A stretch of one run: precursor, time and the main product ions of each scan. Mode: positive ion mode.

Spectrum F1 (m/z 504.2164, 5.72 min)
(171.0903, 32); (187.0868, 30); (199.0869, 1000); (228.0760, 273); (240.0762, 33); (381.1218, 32); (426.1569, 134)

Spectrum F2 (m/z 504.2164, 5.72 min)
(159.0266, 33); (171.0916, 1000); (189.0368, 24); (199.0861, 542); (200.0805, 25); (228.0768, 179); (240.0767, 50)

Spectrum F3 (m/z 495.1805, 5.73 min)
(120.0436, 70); (146.0278, 34); (158.0601, 33); (159.1178, 32); (173.0704, 172); (185.0701, 31); (186.0781, 471); (189.0649, 80); (191.0805, 866); (199.0865, 204); (199.1104, 52); (209.0683, 40); (217.0732, 30); (227.1054, 71); (228.1075, 33); (238.0729, 55); (241.0573, 30); (241.0965, 1000); (242.1002, 46); (262.0937, 56); (269.0881, 30); (270.0987, 436); (271.1067, 94); (275.1001, 35); (287.1010, 190); (353.1393, 65); (381.1328, 122); (383.1112, 97); (408.1519, 39); (409.1292, 634); (413.1566, 34); (415.1385, 28); (427.1388, 142); (459.1658, 30); (460.1717, 88); (477.1729, 131)

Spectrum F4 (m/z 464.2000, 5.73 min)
(93.0693, 27); (137.0607, 31); (157.1002, 28); (159.1175, 63); (171.1137, 26); (184.0920, 31); (185.0977, 32); (199.1113, 217); (201.1265, 119); (203.1022, 23); (209.0967, 26); (213.0923, 39); (217.1226, 68); (220.0964, 239); (227.1053, 464); (228.0852, 29); (231.1003, 49); (234.1114, 23); (245.1160, 1000); (274.0886, 23); (324.1231, 32); (402.1627, 42); (428.1845, 63); (446.1952, 192); (447.1563, 46); (464.2066, 140)

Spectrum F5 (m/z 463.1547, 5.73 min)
(133.0602, 52); (139.0834, 54); (146.0986, 67); (147.0568, 64); (156.0677, 86); (183.0904, 818); (184.0934, 75); (186.0779, 740); (189.0635, 84); (191.0803, 996); (192.0654, 78); (192.0818, 76); (199.0847, 146); (199.1124, 243); (199.1321, 108); (202.1230, 60); (211.0864, 467); (212.1050, 77); (227.1043, 256); (244.1315, 96); (245.1176, 389); (255.1113, 144); (257.0919, 94); (273.0826, 65); (288.0871, 36); (299.0945, 56); (357.1362, 59); (381.1244, 62); (383.1510, 313); (401.1593, 321); (427.1481, 81); (428.7231, 44); (445.1497, 389); (446.1529, 606); (446.1950, 147); (463.1583, 1000)

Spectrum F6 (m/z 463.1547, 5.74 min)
(93.0670, 58); (99.0781, 50); (115.0859, 43); (133.0523, 47); (133.1001, 32); (136.0792, 40); (153.0689, 46); (156.0849, 33); (157.1014, 36); (170.0600, 63); (173.0702, 68); (183.0911, 1000); (185.1077, 37); (186.0778, 194); (191.0815, 290); (197.0718, 45); (198.1283, 28); (199.0876, 233); (199.1042, 51); (203.0607, 24); (211.0844, 30); (212.0949, 27); (227.0829, 62); (227.1044, 152); (243.0901, 23); (245.0910, 26); (256.0790, 95); (257.0887, 67); (260.1266, 26); (273.0846, 53); (301.1673, 36); (324.1268, 66); (355.1404, 23); (358.1169, 25); (395.1437, 29); (445.1510, 53)

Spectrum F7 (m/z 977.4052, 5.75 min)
(500.2049, 1000); (501.2068, 43)

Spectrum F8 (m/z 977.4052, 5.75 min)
(256.0949, 340); (456.2146, 443); (500.2049, 1000); (501.2074, 47)

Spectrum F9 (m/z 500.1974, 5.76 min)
(149.0459, 22); (159.1185, 33); (184.0888, 26); (256.0942, 1000); (298.1037, 23); (338.0968, 21); (394.1277, 30); (437.1739, 23); (456.2146, 500); (500.2036, 502)

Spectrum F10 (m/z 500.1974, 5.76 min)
(43.0180, 51); (57.0345, 37); (107.0488, 77); (128.0730, 58); (143.0901, 27); (145.0609, 49); (145.1106, 25); (148.0366, 113); (158.0694, 161); (159.1183, 33); (160.0352, 53); (171.1165, 47); (179.0825, 94); (197.0940, 43); (199.1079, 34); (227.1097, 63); (238.0622, 93); (256.0948, 1000); (256.2617, 31); (271.0704, 33); (278.0801, 51); (308.1169, 55); (346.1414, 42)

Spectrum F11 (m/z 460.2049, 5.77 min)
(91.0533, 25); (121.0675, 32); (157.1031, 31); (185.0946, 95); (199.1104, 172); (210.1032, 420); (227.1059, 1000); (228.1117, 43); (232.0967, 23); (234.1125, 455); (237.0926, 29); (418.2013, 67); (424.1417, 61); (442.2021, 130); (460.2104, 302)

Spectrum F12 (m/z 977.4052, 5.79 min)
(256.0945, 368); (456.2145, 452); (500.2045, 1000); (501.2064, 51)

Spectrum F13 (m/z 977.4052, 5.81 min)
(500.2048, 1000); (501.2071, 40)

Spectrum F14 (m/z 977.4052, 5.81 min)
(256.0939, 344); (456.2144, 493); (457.2169, 22); (500.2045, 1000); (501.2056, 44)

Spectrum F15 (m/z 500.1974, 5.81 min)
(256.0941, 1000); (257.0970, 25); (394.1256, 38); (456.2142, 495); (500.2034, 434)

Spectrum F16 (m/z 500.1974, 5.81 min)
(41.0375, 34); (77.0381, 34); (79.0533, 34); (91.0529, 70); (107.0482, 161); (119.0486, 106); (121.0642, 120); (131.0861, 118); (145.1013, 27); (148.0355, 49); (149.0459, 29); (158.0727, 66); (159.1181, 82); (172.0890, 53); (217.0518, 25); (227.1095, 21); (243.0739, 27); (246.0900, 28); (247.0614, 42); (249.0874, 126); (256.0928, 1000); (257.0974, 86); (277.0663, 24); (294.1075, 43); (335.0848, 35); (350.0782, 50); (374.1595, 26); (382.1010, 33)

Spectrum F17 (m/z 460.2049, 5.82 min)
(128.0691, 30); (167.0850, 37); (183.1155, 12); (185.0960, 77); (199.1107, 66); (209.0960, 26); (210.1045, 69); (213.1032, 11); (227.1072, 283); (228.0796, 29); (234.1123, 247); (234.9793, 7); (335.1544, 14); (354.1646, 41); (414.1996, 36); (417.2298, 20); (442.2007, 114); (443.2193, 15); (443.5129, 7); (460.2108, 1000)

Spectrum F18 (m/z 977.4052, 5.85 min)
(256.0945, 337); (456.2146, 513); (500.2052, 1000); (501.2061, 43)

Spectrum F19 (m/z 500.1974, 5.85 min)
(256.0942, 1000); (456.2133, 417); (457.2176, 24); (500.2033, 426)

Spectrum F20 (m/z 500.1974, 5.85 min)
(97.0282, 36); (107.0850, 50); (119.0866, 102); (128.0609, 69); (131.0862, 44); (145.0686, 23); (148.0392, 21); (156.0940, 117); (157.0928, 58); (159.1136, 36); (168.0956, 45); (171.1117, 30); (183.1149, 31); (184.0879, 43); (185.0981, 41); (195.1141, 31); (199.1110, 74); (223.0962, 38); (230.0776, 22); (245.0934, 25); (255.0786, 20); (256.0936, 1000); (257.0918, 30); (335.0839, 24); (337.1247, 27)

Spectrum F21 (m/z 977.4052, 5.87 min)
(256.0950, 348); (456.2150, 548); (457.2170, 31); (500.2054, 1000); (501.2079, 54)

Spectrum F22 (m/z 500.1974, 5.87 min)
(256.0947, 1000); (394.1260, 20); (456.2130, 536); (500.2031, 418)

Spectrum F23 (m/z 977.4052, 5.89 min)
(256.0949, 315); (456.2152, 515); (457.2163, 24); (500.2051, 1000); (501.2079, 49)

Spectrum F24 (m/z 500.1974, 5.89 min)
(255.0864, 27); (256.0946, 1000); (257.0992, 26); (350.1363, 27); (394.1236, 26); (456.2144, 617); (457.2189, 34); (500.2037, 519)

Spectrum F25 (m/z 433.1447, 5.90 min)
(56.0496, 37); (147.0559, 126); (156.0811, 21); (197.1071, 1000); (198.1094, 29); (213.1024, 132); (225.1023, 511); (241.0943, 22); (257.1042, 25); (270.1039, 44); (286.1005, 26); (287.1000, 53); (288.1139, 27); (371.1497, 496); (415.1425, 23); (416.1465, 93); (433.1500, 398)

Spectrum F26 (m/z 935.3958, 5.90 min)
(458.1920, 453); (500.2032, 1000); (501.2048, 48); (935.4047, 855)

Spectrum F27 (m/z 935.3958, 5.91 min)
(197.0916, 23); (213.0982, 30); (256.0937, 494); (352.1127, 32); (456.2125, 406); (457.2236, 34); (458.1928, 993); (459.1978, 48); (500.2015, 1000); (501.2079, 42)

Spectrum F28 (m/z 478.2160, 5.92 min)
(93.0699, 26); (137.0597, 42); (157.1010, 22); (159.0814, 22); (159.1173, 64); (171.1157, 20); (173.1330, 22); (185.0961, 61); (199.1121, 373); (201.1274, 176); (209.0959, 20); (210.1030, 51); (216.1019, 36); (217.1231, 34); (227.1064, 677); (234.1125, 616); (245.1172, 1000); (338.1384, 73); (416.2214, 29); (434.2321, 29); (442.2005, 94); (460.2112, 308); (478.2216, 361)

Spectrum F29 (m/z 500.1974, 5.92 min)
(256.0943, 1000); (257.0978, 28); (267.0994, 20); (394.1263, 22); (456.2130, 560); (457.2165, 38); (500.2039, 899)

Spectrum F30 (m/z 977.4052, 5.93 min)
(256.0949, 272); (456.2150, 382); (500.2047, 1000); (501.2072, 46)

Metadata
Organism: Penicillium atrosanguineum
Acquired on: 6545 Q-TOF LC/MS
Preparation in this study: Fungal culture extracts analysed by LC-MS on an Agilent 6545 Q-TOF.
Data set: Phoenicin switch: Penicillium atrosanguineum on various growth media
